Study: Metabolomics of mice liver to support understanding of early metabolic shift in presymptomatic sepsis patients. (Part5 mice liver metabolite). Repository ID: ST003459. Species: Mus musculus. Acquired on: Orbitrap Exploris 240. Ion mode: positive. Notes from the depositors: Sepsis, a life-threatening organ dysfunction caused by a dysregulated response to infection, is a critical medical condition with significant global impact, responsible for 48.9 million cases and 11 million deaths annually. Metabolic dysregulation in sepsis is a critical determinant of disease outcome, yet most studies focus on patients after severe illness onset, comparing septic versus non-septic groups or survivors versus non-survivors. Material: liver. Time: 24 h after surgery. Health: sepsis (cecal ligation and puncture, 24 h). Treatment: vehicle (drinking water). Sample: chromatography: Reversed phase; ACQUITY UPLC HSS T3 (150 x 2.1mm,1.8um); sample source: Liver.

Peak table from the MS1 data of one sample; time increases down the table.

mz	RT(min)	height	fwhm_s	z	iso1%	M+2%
901.748	7.00	9.5e5	3	-	-	-
763.788	7.00	7.0e5	3	-	-	-
708.732	7.00	6.8e5	3	-	-	-
537.838	7.00	6.7e5	3	2	66	-
618.888	7.00	6.5e5	3	2	67	-
366.237	7.00	6.4e5	3	-	-	-
709.089	7.00	6.4e5	3	-	-	-
828.766	7.00	6.2e5	2	-	-	-
708.660	7.00	6.1e5	5	2	97	-
901.657	7.00	5.8e5	3	-	-	-
763.019	7.00	5.7e5	3	-	-	-
828.684	7.00	5.3e5	3	-	-	-
765.094	7.00	5.3e5	3	-	-	-
764.940	7.00	4.7e5	3	-	-	-
767.549	7.00	4.5e5	3	-	-	-
902.383	7.00	4.4e5	3	-	-	-
828.601	7.00	4.4e5	3	3	80	-
826.520	7.00	4.4e5	3	-	-	-
767.627	7.00	4.3e5	3	-	-	-
765.016	7.00	4.2e5	3	-	-	-
767.704	7.00	3.7e5	4	-	-	-
767.395	7.00	3.6e5	3	-	-	-
764.864	7.00	3.5e5	4	-	-	-
831.429	7.00	3.3e5	4	-	-	-
901.565	7.00	3.3e5	3	-	-	-
831.509	7.00	3.2e5	3	-	-	-
704.404	7.00	2.8e5	2	-	-	-
767.475	7.00	2.7e5	4	-	-	-
661.750	7.00	2.7e5	3	-	-	-
765.247	7.00	2.6e5	3	-	-	-
767.323	7.00	2.5e5	3	-	-	-
907.106	7.00	2.5e5	3	-	-	-
872.268	7.00	2.4e5	3	-	-	-
213.160	7.00	2.2e5	7	-	-	-
760.398	7.00	2.1e5	6	1	64	-
709.302	7.00	1.9e5	3	-	-	-
158.027	7.00	1.7e5	338	-	-	-
88.968	7.00	1.7e5	83	-	-	-
780.426	7.00	1.5e5	6	-	-	-
118.979	7.00	1.2e5	22	-	-	-
816.429	7.00	1.2e5	6	-	-	-
423.276	7.02	8.1e5	3	2	46	-
299.110	7.02	5.9e5	3	-	-	-
627.752	7.02	2.9e5	4	-	-	-
195.099	7.02	2.2e5	3	-	-	-
828.516	7.02	2.0e5	7	3	184	-
789.428	7.02	1.9e5	5	-	-	-
705.080	7.02	1.9e5	3	-	-	-
826.433	7.02	1.7e5	7	-	-	-
140.107	7.02	1.2e5	3	-	-	-
783.685	7.03	1.3e6	4	2	60	-
627.150	7.03	1.2e6	3	-	-	-
627.350	7.03	1.0e6	3	-	-	-
627.551	7.03	8.3e5	3	-	-	-
626.949	7.03	8.0e5	3	-	-	-
783.434	7.03	7.9e5	4	2	152	-
227.212	7.03	6.7e5	3	-	-	-
390.740	7.03	4.3e5	3	-	-	-
522.792	7.03	3.9e5	3	-	-	-
570.847	7.03	3.2e5	3	-	-	-
522.960	7.03	2.9e5	3	-	-	-
116.107	7.03	2.1e5	3	-	-	-
522.626	7.03	1.9e5	3	-	-	-
845.693	7.03	1.8e5	3	-	-	-
621.602	7.03	1.7e5	3	-	-	-
563.810	7.04	8.4e5	3	2	58	-
847.451	7.04	8.1e5	3	3	119	-
762.414	7.04	5.7e5	3	3	114	-
747.220	7.04	3.9e5	3	-	-	-
747.422	7.04	2.9e5	3	-	-	-
212.176	7.04	2.8e5	3	-	-	-
747.019	7.04	2.8e5	3	-	-	-
747.621	7.04	2.7e5	3	-	-	-
778.766	7.04	2.6e5	5	-	-	-
486.771	7.04	2.4e5	3	-	-	-
802.439	7.04	2.0e5	3	-	-	-
752.415	7.04	2.0e5	3	-	-	-
895.193	7.04	1.6e5	3	-	-	-
801.412	7.04	1.5e5	5	-	-	-
787.189	7.05	1.3e6	4	2	54	-
629.953	7.05	1.2e6	4	-	-	-
529.330	7.05	1.0e6	3	2	57	-
630.153	7.05	9.6e5	3	-	-	-
786.939	7.05	8.4e5	3	2	127	-
629.752	7.05	8.1e5	3	1	18	-
445.288	7.05	7.9e5	3	2	43	-
299.140	7.05	7.3e5	3	-	-	-
630.354	7.05	7.1e5	3	-	-	-
525.295	7.05	3.9e5	3	-	-	-
630.554	7.05	3.4e5	3	-	-	-
525.128	7.05	2.8e5	3	3	88	-
141.091	7.05	2.3e5	17	-	-	-
524.961	7.05	2.3e5	3	-	-	-
111.117	7.05	1.7e5	3	-	-	-
314.850	7.05	1.5e5	29	-	-	-
203.121	7.06	6.9e5	3	-	-	-
593.087	7.06	5.2e5	3	-	-	-
364.234	7.06	5.0e5	3	-	-	-
592.836	7.06	4.8e5	3	2	84	-
790.114	7.06	3.3e5	3	3	154	-
213.110	7.06	2.9e5	3	-	-	-
158.118	7.06	2.3e5	3	-	-	-
87.080	7.06	1.3e5	19	-	-	-
87.044	7.06	1.2e5	8	-	-	-
467.302	7.07	7.8e5	3	2	43	-
449.276	7.07	4.0e5	4	-	-	-
582.336	7.07	3.2e5	3	-	-	-
325.222	7.07	2.5e5	5	-	-	-
707.391	7.07	2.5e5	3	2	110	-
378.239	7.07	1.5e5	5	-	-	-
123.080	7.07	1.5e5	30	-	-	-
311.142	7.08	9.2e5	3	-	-	-
398.209	7.08	7.6e5	3	-	-	-
676.880	7.08	3.7e5	3	-	-	-
677.132	7.08	2.4e5	3	-	-	-
785.413	7.08	2.3e5	3	-	-	-
856.453	7.08	1.8e5	5	-	-	-
867.662	7.08	1.5e5	3	-	-	-
165.091	7.08	1.4e5	9	-	-	-
769.243	7.09	1.2e6	4	1	53	-
658.792	7.09	1.2e6	3	-	-	-
769.152	7.09	1.1e6	4	1	24	-
770.335	7.09	1.1e6	3	-	-	-
506.830	7.09	1.1e6	3	2	62	-
840.245	7.09	1.1e6	3	2	84	-
840.496	7.09	1.0e6	3	-	-	-
769.335	7.09	1.0e6	3	-	-	-
770.610	7.09	9.4e5	3	-	-	-
633.232	7.09	9.1e5	3	-	-	-
847.367	7.09	9.1e5	3	-	-	-
846.167	7.09	8.7e5	3	1	40	-
769.426	7.09	8.5e5	3	-	-	-
489.315	7.09	8.5e5	3	2	48	-
769.061	7.09	8.4e5	3	-	-	-
845.867	7.09	7.3e5	4	-	-	-
616.388	7.09	7.3e5	3	3	85	-
770.791	7.09	7.2e5	5	-	-	-
847.268	7.09	6.7e5	3	2	71	-
672.399	7.09	6.1e5	3	-	-	-
706.308	7.09	5.6e5	3	-	-	-
839.996	7.09	5.3e5	3	1	57	-
847.569	7.09	5.1e5	3	-	-	-
756.420	7.09	4.8e5	3	2	85	-
768.970	7.09	4.8e5	3	-	-	-
672.197	7.09	4.6e5	3	-	-	-
705.224	7.09	4.4e5	3	-	-	-
939.962	7.09	4.2e5	3	-	-	-
772.334	7.09	4.1e5	3	-	-	-
939.849	7.09	3.9e5	3	-	-	-
845.765	7.09	3.7e5	3	2	166	-
828.230	7.09	3.7e5	3	-	-	-
846.464	7.09	3.7e5	5	-	-	-
847.868	7.09	3.6e5	3	-	-	-
846.368	7.09	3.6e5	3	-	-	-
86.096	7.09	3.5e5	7	-	-	-
770.882	7.09	3.2e5	3	-	-	-
694.640	7.09	3.1e5	3	-	-	-
723.150	7.09	2.8e5	3	-	-	-
823.935	7.09	2.7e5	4	-	-	-
723.398	7.09	2.6e5	4	-	-	-
867.468	7.09	2.6e5	2	-	-	-
847.966	7.09	2.5e5	4	-	-	-
767.430	7.09	2.2e5	3	-	-	-
834.443	7.09	2.1e5	9	-	-	-
181.122	7.09	1.2e5	10	-	-	-
770.517	7.11	1.2e6	4	-	-	-
846.067	7.11	1.0e6	3	-	-	-
847.469	7.11	9.8e5	3	-	-	-
845.966	7.11	9.8e5	3	-	-	-
706.392	7.11	9.5e5	3	-	-	-
770.700	7.11	9.2e5	4	-	-	-
706.224	7.11	7.1e5	3	-	-	-
88.021	7.11	6.7e5	3	-	-	-
705.307	7.11	5.7e5	2	-	-	-
706.141	7.11	4.7e5	3	3	155	-
870.468	7.11	4.6e5	3	-	-	-
847.667	7.11	4.4e5	3	-	-	-
870.065	7.11	4.3e5	3	-	-	-
870.266	7.11	4.2e5	4	-	-	-
827.431	7.11	3.5e5	3	-	-	-
708.140	7.11	3.4e5	4	-	-	-
870.666	7.11	2.8e5	3	-	-	-
705.141	7.11	2.8e5	3	3	128	-
769.609	7.11	2.5e5	4	-	-	-
621.059	7.11	2.2e5	3	-	-	-
684.633	7.11	2.0e5	3	-	-	-
694.389	7.11	1.7e5	3	2	127	-
511.328	7.12	8.6e5	3	-	-	-
719.051	7.12	4.0e5	5	3	155	-
706.559	7.12	3.9e5	3	-	-	-
684.383	7.12	3.6e5	4	-	-	-
589.001	7.12	2.5e5	3	-	-	-
770.972	7.12	2.4e5	5	-	-	-
227.128	7.12	1.7e5	9	-	-	-
852.457	7.12	1.6e5	3	-	-	-
753.412	7.13	1.3e6	3	1	37	-
861.112	7.13	1.1e6	3	-	-	-
718.096	7.13	1.1e6	3	-	-	-
566.299	7.13	1.0e6	3	-	-	-
860.910	7.13	9.9e5	3	-	-	-
698.909	7.13	4.3e5	3	2	55	-
748.384	7.13	3.6e5	4	-	-	-
758.276	7.13	3.5e5	3	-	-	-
861.710	7.13	3.2e5	3	-	-	-
306.155	7.13	2.3e5	7	-	-	-
533.341	7.14	8.9e5	3	2	40	-
861.312	7.14	8.2e5	3	-	-	-
717.427	7.14	6.7e5	3	-	-	-
821.459	7.14	6.3e5	3	-	-	-
615.510	7.14	5.8e5	3	-	-	-
615.367	7.14	5.3e5	3	-	-	-
861.511	7.14	4.7e5	3	-	-	-
821.204	7.14	3.7e5	4	2	123	-
796.789	7.14	3.3e5	3	-	-	-
615.653	7.14	3.0e5	3	-	-	-
555.355	7.15	6.7e5	3	-	-	-
219.138	7.15	6.5e5	3	-	-	-
229.143	7.15	4.9e5	3	-	-	-
301.162	7.15	4.7e5	3	-	-	-
366.176	7.15	4.6e5	3	-	-	-
373.090	7.15	4.5e5	3	-	-	-
335.134	7.15	4.2e5	3	-	-	-
750.295	7.16	9.5e5	3	3	98	-
229.227	7.16	9.1e5	3	-	-	-
750.739	7.16	7.9e5	3	-	-	-
675.767	7.16	7.1e5	3	-	-	-
764.745	7.16	6.9e5	3	-	-	-
675.367	7.16	6.8e5	3	-	-	-
750.186	7.16	6.2e5	3	3	190	-
688.471	7.16	5.5e5	3	-	-	-
843.958	7.16	5.5e5	3	2	64	-
844.207	7.16	5.1e5	4	-	-	-
844.332	7.16	5.1e5	3	-	-	-
764.635	7.16	4.1e5	3	3	120	-
764.522	7.16	4.0e5	3	3	120	-
688.370	7.16	3.8e5	3	-	-	-
846.958	7.16	2.9e5	3	-	-	-
747.100	7.16	2.9e5	3	-	-	-
840.065	7.16	2.6e5	5	-	-	-
756.286	7.16	2.5e5	4	-	-	-
645.349	7.16	2.4e5	5	-	-	-
857.069	7.16	1.7e5	5	-	-	-
81.070	7.16	1.6e5	5	-	-	-
750.407	7.17	1.2e6	3	-	-	-
675.467	7.17	1.1e6	3	-	-	-
675.567	7.17	8.6e5	3	-	-	-
675.667	7.17	7.7e5	4	-	-	-
577.368	7.17	5.9e5	3	-	-	-
716.610	7.17	5.9e5	3	3	122	-
688.571	7.17	5.2e5	4	-	-	-
806.184	7.17	5.0e5	3	-	-	-
332.197	7.17	4.4e5	3	-	-	-
806.057	7.17	4.4e5	5	-	-	-
806.312	7.17	4.2e5	3	-	-	-
146.118	7.17	4.2e5	8	-	-	-
702.493	7.17	4.0e5	3	3	71	-
107.085	7.17	3.8e5	7	-	-	-
777.309	7.17	3.8e5	3	-	-	-
645.149	7.17	3.7e5	3	-	-	-
805.932	7.17	3.5e5	5	2	120	-
716.500	7.17	3.4e5	3	-	-	-
169.122	7.17	3.2e5	7	-	-	-
688.270	7.17	2.8e5	6	2	90	-
819.264	7.17	2.4e5	3	-	-	-
861.167	7.17	2.3e5	4	-	-	-
168.138	7.17	2.2e5	3	-	-	-
801.424	7.17	1.9e5	4	-	-	-
806.690	7.17	1.8e5	3	-	-	-
959.552	7.18	1.4e6	3	-	-	-
959.351	7.18	1.3e6	3	-	-	-
685.683	7.18	1.2e6	3	-	-	-
716.721	7.18	1.0e6	3	-	-	-
959.151	7.18	9.8e5	3	1	34	-
716.832	7.18	9.6e5	3	-	-	-
959.753	7.18	9.4e5	3	-	-	-
685.825	7.18	9.3e5	3	-	-	-
811.468	7.18	6.5e5	3	-	-	-
733.062	7.18	5.7e5	3	-	-	-
599.380	7.18	5.2e5	3	-	-	-
717.057	7.18	4.4e5	3	-	-	-
959.954	7.18	4.3e5	3	-	-	-
659.856	7.18	4.2e5	3	-	-	-
576.210	7.18	4.2e5	3	-	-	-
777.419	7.18	4.0e5	7	-	-	-
958.950	7.18	3.8e5	3	-	-	-
702.381	7.18	3.8e5	4	-	-	-
227.175	7.18	3.7e5	5	-	-	-
732.839	7.18	3.5e5	3	3	154	-
223.130	7.18	3.2e5	4	-	-	-
698.145	7.18	2.6e5	3	-	-	-
738.438	7.18	1.9e5	4	-	-	-
158.027	7.18	1.4e5	7	-	-	-
799.293	7.19	1.1e6	3	1	71	-
685.396	7.19	1.0e6	3	-	-	-
696.390	7.19	8.9e5	3	-	-	-
710.988	7.19	8.0e5	3	-	-	-
789.985	7.19	7.7e5	3	-	-	-
789.763	7.19	5.3e5	4	3	98	-
756.751	7.19	5.2e5	3	-	-	-
685.969	7.19	5.0e5	3	-	-	-
672.183	7.19	4.8e5	3	-	-	-
811.300	7.19	4.4e5	3	3	145	-
811.802	7.19	4.2e5	3	-	-	-
840.979	7.19	4.2e5	5	-	-	-
685.253	7.19	4.1e5	4	-	-	-
842.971	7.19	4.1e5	3	-	-	-
659.957	7.19	3.7e5	3	-	-	-
843.222	7.19	3.3e5	3	-	-	-
742.429	7.19	3.2e5	3	-	-	-
824.568	7.19	2.7e5	3	-	-	-
686.111	7.19	2.6e5	3	-	-	-
888.609	7.19	2.3e5	3	-	-	-
697.895	7.19	2.2e5	4	-	-	-
921.499	7.19	2.0e5	3	-	-	-
716.380	7.19	1.8e5	3	-	-	-
167.091	7.19	1.5e5	6	-	-	-
686.591	7.20	1.2e6	4	-	-	-
840.479	7.20	1.1e6	3	-	-	-
672.383	7.20	9.8e5	3	-	-	-
840.227	7.20	9.4e5	3	2	69	-
672.584	7.20	8.8e5	4	-	-	-
711.088	7.20	8.7e5	3	-	-	-
711.188	7.20	6.9e5	3	-	-	-
789.875	7.20	6.5e5	3	-	-	-
672.784	7.20	6.0e5	3	-	-	-
732.951	7.20	4.9e5	3	3	112	-
560.487	7.20	4.1e5	3	-	-	-
572.494	7.20	4.1e5	3	-	-	-
711.390	7.20	4.0e5	3	-	-	-
88.076	7.20	3.7e5	156	-	-	-
698.413	7.20	3.5e5	3	3	203	-
795.870	7.20	3.3e5	3	-	-	-
790.213	7.20	3.3e5	4	-	-	-
672.985	7.20	2.9e5	3	-	-	-
824.443	7.20	2.9e5	3	-	-	-
796.020	7.20	2.6e5	3	-	-	-
733.398	7.20	2.2e5	3	-	-	-
857.987	7.21	1.2e6	3	2	67	-
686.792	7.21	9.4e5	3	-	-	-
857.736	7.21	8.0e5	3	2	137	-
686.992	7.21	7.3e5	3	-	-	-
686.391	7.21	6.7e5	4	-	-	-
687.193	7.21	3.7e5	3	-	-	-
273.167	7.21	3.4e5	5	-	-	-
572.326	7.21	3.2e5	3	-	-	-
888.734	7.21	1.9e5	5	-	-	-
109.101	7.23	4.6e5	11	-	-	-
211.133	7.23	4.0e5	4	-	-	-
117.091	7.23	2.8e5	7	-	-	-
207.159	7.23	2.2e5	4	-	-	-
207.099	7.23	1.7e5	3	-	-	-
828.647	7.24	8.7e5	3	-	-	-
839.818	7.24	7.4e5	3	-	-	-
673.705	7.24	5.5e5	3	-	-	-
817.468	7.24	5.3e5	3	-	-	-
709.555	7.24	4.8e5	3	-	-	-
839.652	7.24	4.8e5	3	3	199	-
746.853	7.24	4.3e5	3	-	-	-
710.414	7.24	4.2e5	3	-	-	-
167.107	7.24	3.8e5	14	-	-	-
101.060	7.24	3.3e5	7	-	-	-
197.117	7.24	3.3e5	3	-	-	-
127.112	7.24	3.3e5	3	-	-	-
701.975	7.24	2.0e5	5	-	-	-
825.467	7.24	1.6e5	3	-	-	-
187.126	7.24	1.5e5	185	-	-	-
116.986	7.24	1.4e5	79	-	-	-
177.112	7.25	1.3e6	3	-	-	-
155.047	7.25	1.2e6	3	-	-	-
103.039	7.25	1.2e6	3	-	-	-
199.094	7.25	1.2e6	3	-	-	-
710.270	7.25	1.1e6	3	-	-	-
827.646	7.25	9.7e5	3	-	-	-
332.197	7.25	9.0e5	3	-	-	-
840.154	7.25	5.5e5	3	-	-	-
871.161	7.25	5.1e5	3	-	-	-
818.474	7.25	5.1e5	3	-	-	-
870.994	7.25	4.1e5	3	-	-	-
712.273	7.25	4.0e5	3	-	-	-
741.697	7.25	4.0e5	3	-	-	-
741.841	7.25	3.3e5	3	-	-	-
818.308	7.25	3.1e5	4	-	-	-
710.782	7.25	3.0e5	5	-	-	-
842.322	7.25	2.5e5	3	-	-	-
104.963	7.25	2.0e5	160	-	-	-
169.086	7.25	1.7e5	7	-	-	-
830.148	7.26	1.2e6	3	3	118	-
830.650	7.26	1.0e6	3	-	-	-
356.255	7.26	9.1e5	3	-	-	-
711.841	7.26	9.0e5	3	-	-	-
711.985	7.26	7.4e5	4	-	-	-
711.699	7.26	6.6e5	3	-	-	-
712.128	7.26	5.5e5	3	-	-	-
689.594	7.26	4.7e5	3	-	-	-
829.981	7.26	4.3e5	4	-	-	-
689.795	7.26	3.3e5	3	-	-	-
392.255	7.26	2.9e5	3	-	-	-
831.641	7.26	2.1e5	5	-	-	-
179.107	7.27	7.2e5	3	-	-	-
613.429	7.27	5.8e5	3	-	-	-
